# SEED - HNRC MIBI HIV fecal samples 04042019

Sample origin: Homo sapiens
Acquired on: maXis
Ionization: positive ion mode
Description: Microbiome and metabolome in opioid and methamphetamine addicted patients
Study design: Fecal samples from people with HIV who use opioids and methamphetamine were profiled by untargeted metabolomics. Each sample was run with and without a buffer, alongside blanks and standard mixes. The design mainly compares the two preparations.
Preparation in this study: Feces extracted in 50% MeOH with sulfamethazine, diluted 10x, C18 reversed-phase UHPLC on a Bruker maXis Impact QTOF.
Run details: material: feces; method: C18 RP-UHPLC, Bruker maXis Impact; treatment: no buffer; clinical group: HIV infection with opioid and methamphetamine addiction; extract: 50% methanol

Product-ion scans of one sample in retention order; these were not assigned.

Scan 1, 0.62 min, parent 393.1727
393.1738 100
142.0494 12
84.0825 11
142.0839 9
162.0908 8
128.0704 8
156.0737 7
124.0758 7
241.0965 6
116.0709 6
301.1619 6
136.0744 6
120.0413 6
284.1241 5
303.1637 5
110.0680 5
74.0593 5
206.1298 5
132.1026 5
165.1037 5
166.0859 5

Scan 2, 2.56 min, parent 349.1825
349.1822 100
121.0632 17
120.0787 12
84.0801 10
129.1008 8
110.0735 7
304.1953 5
201.1028 5
247.1072 5
303.1560 5
136.0793 4
220.1290 4
330.1816 4
347.2045 4
242.1652 4
291.1327 4
115.0877 4
200.1251 4
189.1406 4
245.1345 4

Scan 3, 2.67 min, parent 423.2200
423.2193 100
116.0675 12
84.0809 11
136.0746 8
241.0864 8
84.0435 8
110.0686 6
130.0840 6
181.0963 6
156.0726 6
86.0982 5
211.1029 5
150.0584 5
182.1091 5
336.1616 5
177.0959 5
164.0685 5
165.0522 4
186.1201 4
137.0579 4

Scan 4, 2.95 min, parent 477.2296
477.2316 100
180.1023 12
86.0957 11
251.1216 8
128.0695 8
130.0862 7
249.1097 7
84.0828 6
120.0799 6
273.1322 5
351.0875 5
226.1161 5
323.0938 5
181.1110 4
110.0709 4
299.1273 4
179.0704 4
126.0878 4
140.0703 4
194.1174 4
136.0764 4
331.1643 4
234.1193 4
70.0650 4
137.0408 4
474.2701 4
245.1132 4
150.0925 3

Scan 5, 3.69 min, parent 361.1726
361.1720 100
204.0620 77
180.1021 34
148.0723 16
149.0792 16
168.1031 13
166.0840 13
220.1337 12
126.0902 10
345.1784 9
205.0654 8
83.0858 8
234.1076 7
174.0899 7
326.1467 6
123.0446 6
152.0345 6
148.1167 6
285.1592 6
329.1456 6
159.0894 6
192.1033 5
221.1334 5
194.1165 5
237.1588 5
136.0766 5
164.0733 5
223.1059 5

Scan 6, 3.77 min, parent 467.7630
180.1026 100
344.1711 45
156.0769 33
347.1714 31
110.0698 28
168.1034 20
345.1781 17
126.0896 15
178.1124 14
166.0852 14
133.0850 13
244.0972 12
301.1623 11
181.1065 11
343.1613 11
89.0605 10
164.0685 9
150.0913 9
298.1271 9
293.1833 8
122.0652 8
350.1738 8
466.2302 8
84.0795 8
285.1583 8
303.1688 8
82.0662 8
83.0829 7

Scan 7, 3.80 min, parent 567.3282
272.1512 100
565.3020 58
271.1443 51
440.2176 28
180.1009 25
273.1529 17
262.0840 13
397.2352 11
441.2155 8
133.0843 8
89.0581 5
168.1021 5
442.2274 5
126.0895 4
303.1697 4
177.1095 4
345.1777 3
398.2423 3
181.1039 3
396.2289 3
274.1571 3
213.1328 2
137.0589 2
195.1214 2
305.1872 2
130.0858 2
283.1753 2

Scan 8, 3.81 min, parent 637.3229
344.1724 100
637.3219 37
343.1649 37
345.1758 22
469.2560 16
512.2385 12
470.2599 6
513.2414 4
346.1785 3
468.2475 2

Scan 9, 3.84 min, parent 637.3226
344.1723 100
343.1649 36
637.3221 36
345.1757 21
469.2557 16
512.2386 12
633.8384 6
470.2592 6
634.3401 6
513.2413 3
346.1782 3
468.2505 2

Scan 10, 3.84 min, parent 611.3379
611.3380 100
486.2597 56
345.1801 32
470.2633 29
487.2628 16
133.0852 11
471.2672 10
468.2485 10
180.1010 8
89.0586 8
346.1840 7
344.1719 7
343.1650 6
609.3228 6
593.3315 4
469.2505 4
608.3157 4
177.1098 3
437.2353 3
481.2624 3
349.1819 3
166.0851 2
608.8182 2
466.2350 2
488.2631 2
594.3380 2
393.2083 2
472.2693 2

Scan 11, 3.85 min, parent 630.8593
133.0848 100
89.0590 54
393.2091 38
437.2371 35
177.1110 34
349.1828 32
481.2609 30
305.1574 27
261.1292 26
180.1010 25
525.2879 17
217.1042 15
287.1456 13
243.1215 13
331.1744 12
155.0683 12
199.0951 11
87.0427 11
591.2950 10
173.0793 9
195.1212 9
239.1480 8
111.0431 8
394.2103 7
438.2380 7
521.2537 7
113.0581 7
569.3141 7

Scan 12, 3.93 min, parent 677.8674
677.8652 100
133.0847 16
89.0587 11
674.3529 11
481.2621 11
674.8571 10
437.2352 10
393.2093 10
525.2881 9
349.1842 8
305.1554 7
675.3572 6
177.1116 6
180.1005 5
261.1298 5
217.1033 4
569.3134 4
87.0428 3
675.8594 3
438.2408 2
331.1730 2
173.0777 2
287.1494 2
482.2631 2
394.2143 2
111.0427 2
653.3371 2
526.2870 2

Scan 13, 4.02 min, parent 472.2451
180.1013 100
347.1594 20
303.1700 18
181.1047 12
168.0654 6
124.0750 4
304.1712 4
348.1613 4

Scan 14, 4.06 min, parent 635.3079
510.2240 100
635.3065 35
511.2258 31
343.1293 24
180.1006 9
512.2282 6
344.1346 4
344.1738 3
126.0911 3

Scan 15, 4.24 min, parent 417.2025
292.1170 100
232.0963 39
293.1198 22
180.1004 21
126.0902 12
218.0797 11
233.1000 7
417.2003 7
274.1076 6
246.1124 5
204.1014 5
168.1019 4
220.0980 4
264.1222 4
219.0883 4
162.0905 4
83.0844 4
345.1794 3
178.0870 3
190.0886 3
194.1156 3
221.1025 3
295.1433 3
250.1066 2
160.0768 2
193.1114 2
181.1045 2
176.1060 2

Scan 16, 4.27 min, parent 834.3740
180.1014 100
530.1946 18
181.1046 12
305.1853 11
531.1992 7
306.1887 3

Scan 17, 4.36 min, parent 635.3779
329.1827 100
330.1871 19
180.1014 11
343.1640 4
330.1553 4
331.1673 3
632.3103 3
633.3256 3
301.1494 2
344.1677 2

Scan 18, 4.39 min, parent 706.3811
706.3814 100
180.1019 35
581.2978 22
595.3485 15
470.2674 12
593.3337 11
418.2314 11
704.3872 9
400.2224 9
343.1660 9
582.2947 9
126.0892 8
301.1532 8
690.3877 7
275.1371 7
303.1681 7
703.3818 6
468.2546 5
691.3865 5
168.0988 5
344.1726 5
293.1849 5
596.3514 5
456.2072 4
166.0846 4
372.2274 4
305.1841 4
343.1346 4

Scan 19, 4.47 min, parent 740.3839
323.1237 100
324.1111 40
180.1014 35
595.3483 32
252.1220 26
448.2050 26
303.1711 24
250.1075 22
305.1126 20
262.1068 19
470.2647 19
168.1007 17
377.2056 17
306.0981 17
293.1847 17
596.3436 12
449.1987 10
325.1103 10
278.1034 10
126.0902 8
345.1861 6
334.2120 6
738.3846 5
723.3584 5
307.1003 5
260.0924 5
166.0854 4
305.1847 4

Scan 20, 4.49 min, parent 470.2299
301.1541 100
452.2508 22
302.1571 21
180.1007 10
202.0840 7
273.1587 5
453.2540 5
168.1021 4
148.0740 3
327.1660 3
126.0911 3
303.1623 3
308.1269 2

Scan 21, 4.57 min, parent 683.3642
266.1014 100
303.1696 38
194.1169 35
204.1008 22
319.2003 19
391.1854 15
267.1048 14
220.0960 11
304.1727 8
126.0905 6
293.1848 5
320.2042 5
329.1844 4
195.1198 4
595.3458 4
168.1021 4
392.1888 3
470.2644 3
248.0905 3
176.1068 3
205.1051 3
222.1116 3
192.1011 3
345.1794 3
180.1014 3
268.1107 2

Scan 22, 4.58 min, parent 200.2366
200.2363 100
116.1428 15

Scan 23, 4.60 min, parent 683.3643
266.1015 100
194.1168 37
303.1696 34
319.2005 20
204.1011 19
391.1844 16
267.1048 15
220.0958 11
126.0905 8
304.1724 6
293.1844 6
180.1004 5
168.1007 5
192.1003 5
470.2655 5
320.2029 4
329.1841 4
345.1797 4
268.1131 4
595.3480 4
195.1198 4
176.1058 4
392.1883 3
205.1047 3
248.0904 3
222.1108 2

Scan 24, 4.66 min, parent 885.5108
885.5118 100
883.4960 40
591.3172 28
760.4282 16
468.2496 14
593.3326 13
343.1651 11
592.3214 10
466.2331 10
761.4305 8
758.4162 7
759.4169 6
594.3349 5
469.2526 5
882.4833 4
467.2382 3
180.1018 3
344.1676 3
595.3430 2
633.3291 2
303.1718 2
581.3333 2
635.3458 2
634.3275 2
456.2509 2
762.4326 2
470.2545 1
589.3011 1

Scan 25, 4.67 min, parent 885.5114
885.5105 100
883.4962 35
468.2485 20
760.4277 20
343.1646 18
593.3323 17
591.3179 16
761.4293 9
466.2338 8
594.3361 7
469.2501 6
758.4100 6
592.3213 5
344.1689 5
759.4183 4
180.1008 4
456.2495 3
762.4325 3
467.2374 3
633.3301 3
635.3433 3
634.3322 3
882.4817 2
581.3337 2
595.3429 2
470.2542 1
303.1696 1
590.3024 1

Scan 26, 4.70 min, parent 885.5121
885.5113 100
468.2493 38
593.3328 37
883.4957 23
760.4278 21
343.1653 18
594.3365 14
761.4302 10
469.2520 10
180.1013 10
591.3173 7
581.3326 7
456.2493 6
466.2338 6
595.3405 4
759.4150 4
758.4138 3
344.1682 3
592.3220 3
762.4356 2
635.3439 2
467.2392 2
470.2585 2
582.3384 2
457.2509 2
634.3342 2
882.4813 1
633.3257 1

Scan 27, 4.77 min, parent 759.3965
395.2326 100
303.1699 94
280.1329 80
270.1477 75
595.3495 50
396.2363 32
470.2627 29
596.3516 21
304.1736 21
252.1358 20
281.1360 17
180.1009 17
271.1519 16
342.1318 14
405.2175 12
335.2084 11
210.1260 11
377.2231 11
345.1807 10
471.2673 9
324.1188 8
168.1009 6
572.3132 6
343.1584 6
126.0907 5
617.3201 5
305.1830 5
397.2372 5

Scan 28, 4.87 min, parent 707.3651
707.3646 100
582.2810 39
595.3483 15
457.1973 14
583.2842 13
439.1860 11
290.1027 10
470.2663 10
564.2686 9
596.3501 8
180.1007 7
580.2586 5
522.2598 4
705.3469 4
565.2706 4
689.3552 3
504.2503 3
397.1759 3
379.1682 3
458.2000 3
584.2822 3
292.1166 3
546.2577 3
417.2027 2
471.2642 2
126.0902 2
440.1856 2
303.1708 2

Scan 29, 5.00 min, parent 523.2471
345.2049 100
299.2004 86
327.1956 31
193.1207 29
346.2091 26
300.2040 21
257.1532 18
303.1585 17
233.1542 13
523.2520 11
217.1229 10
328.1976 8
231.1370 8
521.2013 7
168.0998 6
180.1032 5
420.2206 5
181.1208 5
403.1985 5
347.2114 5
258.1552 5
285.1480 4
402.2101 4
207.1385 4
165.0892 4
234.1521 4
123.0443 4
520.3267 4

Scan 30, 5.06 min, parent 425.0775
360.1240 100
130.0641 69
328.1348 54
425.0758 40
168.1013 28
361.1264 22
180.1016 18
332.0937 13
329.1364 13
131.0678 11
300.1019 10
299.0954 10
293.1867 5
271.0988 5
108.0798 4
362.1227 4
397.0453 4
169.1029 3
301.1065 3
150.0916 3
330.1338 3
181.1064 3
333.0963 3
327.1282 3
355.2638 3
272.0723 2
315.0883 2

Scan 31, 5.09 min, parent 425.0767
360.1243 100
328.1335 55
130.0640 54
425.0753 41
361.1262 24
168.1006 23
299.0968 17
329.1387 12
332.0943 11
180.1006 10
300.1026 9
131.0680 8
362.1234 6
169.1027 6
355.2624 5
108.0806 5
397.0439 5
293.1848 5
271.1019 4
133.0997 4
149.1326 3
331.1305 3
423.2082 3
211.1076 3
173.1300 3
213.1634 3
93.0680 3
162.0932 3

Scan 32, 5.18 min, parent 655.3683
238.1072 100
180.1010 14
239.1097 10
206.0807 9
303.1674 8
168.1031 5
293.1873 5
204.0995 5
236.1271 4
162.0935 3
177.0550 3
235.1156 3
652.3953 3
166.0865 3
305.1904 3
202.0811 2
120.0780 2
181.1016 2
653.3806 2
240.1135 2
126.0901 2
315.1623 2

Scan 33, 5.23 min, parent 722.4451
430.2690 100
180.1010 80
305.1848 56
431.2723 32
306.1886 15
168.1007 12
303.1680 11
181.1046 10
287.1732 7
432.2748 7
719.1862 6
275.1742 6
293.1884 6
168.0806 5
719.4031 5
595.3486 4
720.2046 4
126.0901 4
301.1571 4
416.1955 4
646.1709 4
470.2634 4
294.1924 3
541.2779 3
701.3575 3
288.1638 3
307.1896 3
720.4177 2

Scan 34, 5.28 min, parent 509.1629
509.1616 100
327.1273 82
299.0959 69
409.0995 37
451.1602 19
315.0904 16
328.1300 16
507.2915 14
300.1018 13
298.0888 12
101.0695 12
329.1370 9
410.1047 9
271.0992 6
491.1464 6
452.1601 5
381.0695 5
180.1027 5
408.1148 5
492.1438 4
195.0037 4
343.1165 4
135.0782 3
411.0978 3
391.0832 3
107.0850 3
147.1146 3
177.1255 3

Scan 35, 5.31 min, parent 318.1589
180.1012 100
206.0484 53
224.0582 31
181.1043 12
138.0886 11
204.0291 8
121.0873 7
218.1884 6
222.0422 5
242.0664 5
188.0370 5
162.0928 5
207.0530 4
120.0805 4
134.0959 3
316.2647 3
225.0647 3
124.0757 2
162.0589 2
134.0273 2

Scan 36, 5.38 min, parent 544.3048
162.1115 100
485.2283 11
163.1146 10
341.1899 6
180.1009 5
383.1996 4
168.0997 3
486.2375 3
133.1039 3
527.3308 2

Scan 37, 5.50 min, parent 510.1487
327.1279 100
409.1004 97
299.0961 79
510.1453 68
410.0994 25
328.1293 23
300.1000 21
413.2379 19
431.2495 15
381.0675 13
315.0896 13
411.0981 11
507.2884 11
464.1325 10
165.0886 10
298.0876 9
395.2222 9
168.1023 8
126.0900 8
343.1240 8
508.2959 8
271.0978 7
249.1082 7
414.2436 6
117.0699 6
465.1423 6
161.1287 6
299.1320 6

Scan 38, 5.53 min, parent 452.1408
299.0956 100
327.1266 91
452.1413 74
409.0984 62
300.0998 23
328.1296 22
315.0916 19
298.0886 15
410.1014 15
381.0679 14
271.0997 9
411.0992 6
329.1285 5
301.0977 5
343.1227 5
270.0561 5
316.0929 4
297.0831 3
359.1180 3
391.0875 3
285.1176 3
331.0850 3
382.0696 2
272.1030 2

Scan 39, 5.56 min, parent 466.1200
327.1260 100
299.0952 91
466.1199 36
328.1294 26
300.0988 19
409.0989 18
298.0870 16
315.0909 11
271.1012 8
329.1277 5
343.1204 5
410.1037 4
359.1148 4
301.0927 3
270.0551 3
285.1168 3
391.0919 3
360.1193 2
331.0905 2
159.1145 2
463.2636 2
316.0898 2
145.1012 2

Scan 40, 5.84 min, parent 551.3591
180.1013 100
136.1107 53
259.1786 50
260.1803 15
426.2807 12
181.1053 12
549.3727 10
412.1870 9
301.1907 8
137.1151 8
549.3317 8
124.0740 7
303.1722 5
427.2741 4
548.3356 4
134.0947 4
305.1858 4
299.1753 3
277.2166 3
300.1835 3
161.1323 3
135.1145 3
135.0843 3
126.0937 3
107.0846 3
159.1168 3
551.3630 2
293.1097 2

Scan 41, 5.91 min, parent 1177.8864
357.2784 100
358.2818 25
375.2888 17
785.5915 13
786.5967 7
339.2679 6
376.2922 4
359.2851 3
767.5818 3
373.2735 2

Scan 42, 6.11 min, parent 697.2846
180.1013 100
393.1052 15
181.1052 11
394.1076 4
305.1856 3

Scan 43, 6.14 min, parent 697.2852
180.1012 100
393.1054 19
181.1047 14
394.1076 3
126.0894 3
305.1848 2

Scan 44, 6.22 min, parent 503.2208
382.1826 100
383.1857 29
485.2080 28
501.3525 17
367.1605 12
486.2153 11
384.1847 11
364.1732 10
314.1179 6
368.1649 5
410.1786 5
340.1357 5
365.1783 3
487.2132 3
339.1306 3
485.3721 3
133.1005 3
382.1307 3
341.1369 3
411.1773 3
500.3710 2
262.0898 2
302.1216 2
109.1009 2
326.1122 2
131.0830 2

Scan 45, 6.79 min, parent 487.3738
487.3745 100
485.3215 11
484.3445 8
422.2665 5
416.2536 5
415.2556 4
444.2907 4
221.1338 4
421.2686 4
397.2385 4

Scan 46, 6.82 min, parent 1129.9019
359.2939 100
360.2972 26
341.2831 14
323.2729 5
361.3007 3
342.2868 3
195.1372 3
249.1843 3
263.2000 3
149.1316 3
169.1217 3
163.1472 3
209.1528 3
245.2256 2
177.1632 2
223.1684 2

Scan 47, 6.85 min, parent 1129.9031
359.2939 100
360.2970 27
341.2833 15
323.2724 5
361.3005 4
342.2868 4
149.1317 3
195.1372 3
163.1474 3
223.1684 3
249.1828 3
245.2255 2
209.1519 2
169.1220 2
177.1631 2
263.1985 2
191.1782 2

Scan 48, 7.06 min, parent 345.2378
345.2369 100
163.0752 14
151.0726 12
325.2036 6
221.1140 5

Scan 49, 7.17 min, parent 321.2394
321.2381 100

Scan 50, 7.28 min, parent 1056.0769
791.4461 100
454.2108 70
403.1978 67
678.3653 61
385.1894 48
609.3403 46
860.4337 45
587.3172 45
698.3932 44
272.1057 43
496.2566 42
747.3541 42
792.4554 41
516.2803 38
696.3758 32
922.5395 30
679.3651 28
923.5406 27
472.2235 26
973.5133 26
809.4570 23
247.1440 23
275.1401 23
585.3101 19
861.4402 19
567.2947 18
357.1957 18
404.1986 18

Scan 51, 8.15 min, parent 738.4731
738.4722 100
133.0835 7
177.1105 7
89.0593 6
175.1308 4
117.0897 4
128.9547 4
82.9459 3
